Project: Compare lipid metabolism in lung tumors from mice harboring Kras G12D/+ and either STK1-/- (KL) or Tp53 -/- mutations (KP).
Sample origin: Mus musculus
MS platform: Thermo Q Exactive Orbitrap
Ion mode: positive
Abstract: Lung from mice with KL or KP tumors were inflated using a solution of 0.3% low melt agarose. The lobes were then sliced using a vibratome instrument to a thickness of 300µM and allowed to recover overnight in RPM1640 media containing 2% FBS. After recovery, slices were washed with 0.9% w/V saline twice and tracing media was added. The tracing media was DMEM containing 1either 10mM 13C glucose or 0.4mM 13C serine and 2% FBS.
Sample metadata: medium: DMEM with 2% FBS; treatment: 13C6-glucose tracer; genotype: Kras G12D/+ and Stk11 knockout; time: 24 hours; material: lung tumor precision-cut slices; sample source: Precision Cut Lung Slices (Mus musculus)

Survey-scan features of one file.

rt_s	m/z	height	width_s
374	383.204	1.4e6	6
374	337.273	1.4e6	6
374	259.154	1.3e6	6
374	335.125	1.0e6	5
375	313.143	2.3e6	5
376	498.284	1.0e6	5
376	304.289	9.5e5	5
376	627.292	9.0e5	5
376	603.292	2.1e6	5
376	458.292	1.9e6	5
376	476.303	1.6e6	5
376	621.303	1.2e6	5
376	532.384	8.5e5	5
376	643.285	8.3e5	5
376	385.273	7.8e5	5
376	361.273	7.7e5	6
376	440.281	7.6e5	5
376	579.292	7.1e5	6
376	606.302	6.1e5	5
377	396.332	2.8e6	5
377	379.305	6.7e5	5
377	718.530	6.2e5	5
377	298.347	5.8e6	9
377	492.308	1.7e6	5
378	279.159	6.7e6	7
378	301.141	3.4e6	6
378	339.157	9.4e5	5
378	330.263	6.8e5	6
378	474.309	6.3e5	5
378	273.185	3.6e6	7
378	471.318	2.6e6	5
378	490.290	1.1e6	5
378	281.247	8.9e5	10
378	305.247	8.5e5	5
379	339.289	1.1e6	7
379	570.282	1.1e6	7
379	674.504	9.4e5	5
379	546.282	9.4e5	7
380	596.355	2.3e6	5
380	488.358	7.5e5	5
380	371.163	6.5e5	3
381	335.279	1.7e6	6
381	349.180	1.4e6	8
381	352.305	1.3e6	6
382	344.225	6.3e5	7
382	539.276	1.9e6	5
382	509.287	1.8e6	5
382	557.287	1.7e6	5
382	630.478	1.6e6	5
382	491.276	1.5e6	5
382	579.269	1.0e6	6
382	531.269	9.0e5	5
382	515.276	7.9e5	5
382	533.287	7.2e5	5
383	610.371	2.6e6	5
383	393.308	6.5e6	7
383	444.331	6.5e5	5
384	430.375	1.0e6	7
385	586.452	2.7e6	5
385	308.279	7.0e5	6
386	291.253	2.4e6	6
387	542.324	1.0e6	5
388	416.336	3.6e6	6
388	299.305	9.1e5	9
388	481.351	1.6e6	5
388	479.345	1.4e6	5
388	478.341	1.1e6	5
388	493.300	1.1e6	5
388	477.338	1.1e6	5
388	476.334	8.9e5	5
388	474.328	6.8e5	5
389	483.358	1.3e6	5
389	480.348	1.1e6	5
389	475.331	6.6e5	6
389	542.426	3.6e6	6
389	355.284	6.3e5	35
390	555.292	4.3e6	5
390	573.303	2.2e6	5
390	558.302	1.2e6	5
390	443.339	8.1e5	5
390	595.285	1.3e6	5
391	372.346	1.2e6	5
391	354.336	7.2e5	5
391	678.478	6.4e5	6
391	398.326	3.5e6	8
391	276.289	2.3e6	5
391	638.402	1.9e6	5
391	356.246	1.2e6	5
391	281.245	1.0e6	5
391	394.329	6.8e5	5
391	383.183	6.5e5	6
392	497.333	1.9e6	7
393	498.399	3.8e6	6
393	496.330	1.0e6	7
394	516.306	2.9e6	7
395	634.452	6.9e5	6
396	542.324	3.3e6	5
396	584.473	6.6e5	5
396	452.277	7.5e5	7
396	429.379	7.4e5	20
